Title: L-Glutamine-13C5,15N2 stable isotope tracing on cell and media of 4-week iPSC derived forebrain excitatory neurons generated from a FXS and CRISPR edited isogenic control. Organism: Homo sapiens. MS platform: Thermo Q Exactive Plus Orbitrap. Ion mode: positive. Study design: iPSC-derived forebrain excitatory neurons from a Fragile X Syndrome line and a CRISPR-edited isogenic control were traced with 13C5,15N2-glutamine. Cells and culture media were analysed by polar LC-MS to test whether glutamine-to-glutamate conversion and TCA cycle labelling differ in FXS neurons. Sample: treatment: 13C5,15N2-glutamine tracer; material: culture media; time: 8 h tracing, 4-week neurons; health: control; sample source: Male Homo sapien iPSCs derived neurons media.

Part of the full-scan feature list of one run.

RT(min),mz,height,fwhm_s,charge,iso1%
9.88,337.171,2.1e5,13,-,-
9.88,176.038,6.5e4,13,-,-
9.88,269.169,5.9e4,23,-,-
9.88,192.138,5.4e4,14,-,-
9.88,244.033,5.0e4,14,-,-
9.91,139.098,1.7e5,32,-,-
9.91,366.096,9.3e4,13,-,-
9.91,191.066,8.1e4,14,-,-
9.91,208.170,5.0e4,55,-,-
9.91,205.086,4.6e4,10,-,-
9.91,127.123,4.4e4,9,-,-
9.93,319.113,1.7e5,16,-,-
9.93,364.171,1.1e5,19,-,-
9.93,309.165,9.5e4,16,-,-
9.93,266.109,5.5e4,14,-,-
9.93,123.081,4.4e4,16,-,-
9.93,182.081,3.8e4,6,-,-
9.96,291.130,5.5e5,14,1,20
9.96,295.143,9.3e4,14,-,-
9.96,731.271,7.7e4,10,-,-
9.96,364.065,7.3e4,16,-,-
9.96,294.140,6.7e4,10,-,-
9.96,281.099,5.8e4,22,-,-
9.96,215.158,5.4e4,22,-,-
9.96,188.093,5.1e4,10,-,-
9.96,257.153,4.9e4,14,-,-
9.96,186.113,4.6e4,14,-,-
9.96,111.044,3.9e4,10,-,-
9.98,205.155,3.9e5,16,-,-
9.98,538.083,5.6e4,12,-,-
9.98,436.866,4.8e4,10,-,-
10.03,261.037,1.8e5,16,-,-
10.03,278.063,7.3e4,14,-,-
10.03,316.961,4.3e4,10,-,-
10.03,161.082,4.3e4,9,-,-
10.03,168.123,3.6e4,7,-,-
10.05,209.165,5.6e4,36,-,-
10.05,122.060,3.8e4,16,-,-
10.08,225.016,9.9e4,16,-,-
10.08,414.162,8.9e4,16,-,-
10.08,207.005,6.0e4,13,-,-
10.10,283.019,2.4e5,16,-,-
10.10,127.039,1.4e5,17,-,-
10.10,106.053,5.6e4,6,-,-
10.10,167.107,5.4e4,9,-,-
10.12,431.102,1.8e5,17,-,-
10.12,430.106,1.1e5,16,-,-
10.12,305.001,5.3e4,9,-,-
10.12,150.091,4.7e4,62,-,-
10.15,137.059,2.5e5,50,-,-
10.15,449.077,1.3e5,16,-,-
10.15,88.040,9.4e4,7,-,-
10.15,744.082,8.5e4,12,-,-
10.15,404.203,7.7e4,22,-,-
10.15,85.040,6.6e4,19,-,-
10.15,167.118,6.1e4,117,-,-
10.15,425.044,5.8e4,10,-,-
10.15,184.133,5.1e4,33,-,-
10.15,309.105,4.5e4,7,-,-
10.15,232.170,3.9e4,7,-,-
10.17,343.054,7.1e5,13,1,13
10.17,631.171,6.6e5,9,1,24
10.17,287.087,5.2e5,13,1,15
10.17,102.055,3.2e5,27,-,-
10.17,263.087,3.0e5,13,-,-
10.17,310.115,2.4e5,13,-,-
10.17,269.077,1.8e5,14,-,-
10.17,432.113,1.8e5,14,-,-
10.17,355.173,1.8e5,13,-,-
10.17,353.166,1.7e5,7,-,-
10.17,349.062,1.4e5,16,-,-
10.17,241.082,1.4e5,13,-,-
10.17,447.039,1.4e5,17,-,-
10.17,171.077,1.2e5,19,-,-
10.17,149.057,1.0e5,14,-,-
10.17,311.111,9.9e4,17,-,-
10.17,277.103,9.7e4,13,-,-
10.17,245.077,9.6e4,12,-,-
10.17,408.161,8.9e4,17,-,-
10.17,332.097,7.2e4,7,-,-
10.17,356.169,6.7e4,22,-,-
10.17,392.166,5.5e4,16,-,-
10.17,105.074,5.3e4,16,-,-
10.17,212.212,5.1e4,45,-,-
10.17,155.093,4.5e4,12,-,-
10.20,158.045,2.6e5,14,-,-
10.20,308.108,1.6e5,13,-,-
10.20,433.109,1.1e5,14,-,-
10.20,151.071,6.7e4,38,-,-
10.20,400.244,6.7e4,114,-,-
10.20,198.128,5.1e4,43,-,-
10.20,89.060,4.6e4,7,-,-
10.20,314.269,4.5e4,29,-,-
10.20,180.113,3.7e4,10,-,-
10.22,366.150,7.9e4,10,-,-
10.22,243.074,7.1e4,26,-,-
10.22,136.039,6.0e4,16,-,-
10.22,286.958,6.0e4,14,-,-
10.22,178.036,4.5e4,19,-,-
10.22,215.158,4.2e4,13,-,-
10.24,134.118,1.6e5,22,-,-
10.24,166.123,5.6e4,38,-,-
10.24,188.129,5.3e4,62,-,-
10.24,226.180,4.0e4,22,-,-
10.27,140.038,1.3e5,146,-,-
10.27,136.112,5.6e4,22,-,-
10.27,128.144,4.9e4,26,-,-
10.27,197.129,4.5e4,35,-,-
10.27,382.865,4.2e4,10,-,-
10.29,284.961,5.2e4,12,-,-
10.29,152.107,5.1e4,27,-,-
10.29,167.107,4.4e4,14,-,-
10.29,200.128,4.3e4,26,-,-
10.32,142.948,4.7e5,43,-,-
10.32,380.858,9.7e4,40,-,-
10.32,379.916,8.6e4,39,-,-
10.32,278.910,7.0e4,61,-,-
10.32,97.085,5.4e4,36,-,-
10.32,221.074,4.4e4,13,-,-
10.32,322.966,4.3e4,10,-,-
10.32,172.112,4.3e4,26,-,-
10.32,98.080,4.2e4,10,-,-
10.34,336.140,3.3e5,10,-,-
10.34,291.082,2.5e5,12,-,-
10.34,134.045,1.4e5,16,-,-
10.34,313.064,1.2e5,10,-,-
10.34,290.146,9.1e4,14,-,-
10.34,133.105,5.7e4,101,-,-
10.34,313.176,5.4e4,13,-,-
10.36,214.960,1.2e5,13,-,-
10.36,168.102,5.2e4,10,-,-
10.36,191.180,5.1e4,19,-,-
10.36,322.874,4.9e4,17,-,-
10.36,168.123,4.8e4,16,-,-
10.36,285.200,4.4e4,9,-,-
10.39,262.907,1.9e5,38,-,-
10.39,175.144,1.8e5,16,-,-
10.39,300.892,1.2e5,27,-,-
10.39,484.277,1.1e5,17,-,-
10.39,301.147,6.7e4,30,-,-
10.39,106.053,6.4e4,103,-,-
10.39,206.055,6.0e4,46,-,-
10.39,208.170,5.1e4,32,-,-
10.39,458.848,4.6e4,7,-,-
10.39,223.955,4.6e4,17,-,-
10.39,173.165,4.5e4,17,-,-
10.39,200.237,4.4e4,19,-,-
10.39,316.961,4.3e4,17,-,-
10.39,82.014,3.5e4,9,-,-
10.41,746.098,6.6e4,9,-,-
10.41,158.922,5.6e4,42,-,-
10.41,217.950,5.0e4,25,-,-
10.41,174.113,4.9e4,32,-,-
10.41,105.070,4.2e4,16,-,-
10.41,129.139,3.8e4,13,-,-
10.41,170.081,3.8e4,16,-,-
10.41,205.108,3.6e4,10,-,-
10.44,323.145,2.8e5,26,1,14
10.44,340.081,6.9e4,12,-,-
10.44,244.033,5.3e4,22,-,-
10.44,209.154,4.7e4,12,-,-
10.44,281.939,4.4e4,27,-,-
10.44,184.108,4.3e4,19,-,-
10.46,211.108,5.6e4,27,-,-
10.46,242.999,5.3e4,14,-,-
10.46,88.096,5.2e4,30,-,-
10.46,259.957,5.2e4,20,-,-
10.46,163.087,4.6e4,13,-,-
10.46,101.035,4.6e4,36,-,-
10.46,164.107,4.4e4,29,-,-
10.46,137.107,4.4e4,17,-,-
10.46,167.154,4.0e4,13,-,-
10.48,300.984,1.2e5,81,-,-
10.48,155.154,9.1e4,156,-,-
10.48,330.073,7.7e4,45,-,-
10.48,113.060,4.4e4,19,-,-
10.51,238.038,1.2e5,14,-,-
10.51,165.102,8.3e4,153,-,-
10.51,621.318,8.0e4,17,-,-
10.51,312.098,5.0e4,14,-,-
10.51,152.057,4.9e4,14,-,-
10.53,278.881,5.3e4,22,-,-
10.53,284.961,5.0e4,13,-,-
10.53,358.234,4.9e4,7,-,-
10.53,93.045,3.8e4,10,-,-
10.56,203.150,7.0e5,17,1,10
10.56,206.152,1.2e5,20,-,-
10.56,710.507,8.7e4,19,-,-
10.56,192.138,4.6e4,48,-,-
10.56,178.036,3.8e4,7,-,-
10.56,314.269,3.6e4,20,-,-
10.58,444.032,9.7e4,45,-,-
10.58,212.105,6.2e4,9,-,-
10.58,269.169,6.2e4,27,-,-
10.58,205.086,4.7e4,16,-,-
10.58,127.123,4.7e4,40,-,-
10.58,116.082,4.5e4,61,-,-
10.58,209.139,4.0e4,16,-,-
10.58,181.122,3.2e4,7,-,-
10.60,710.077,2.7e5,27,-,-
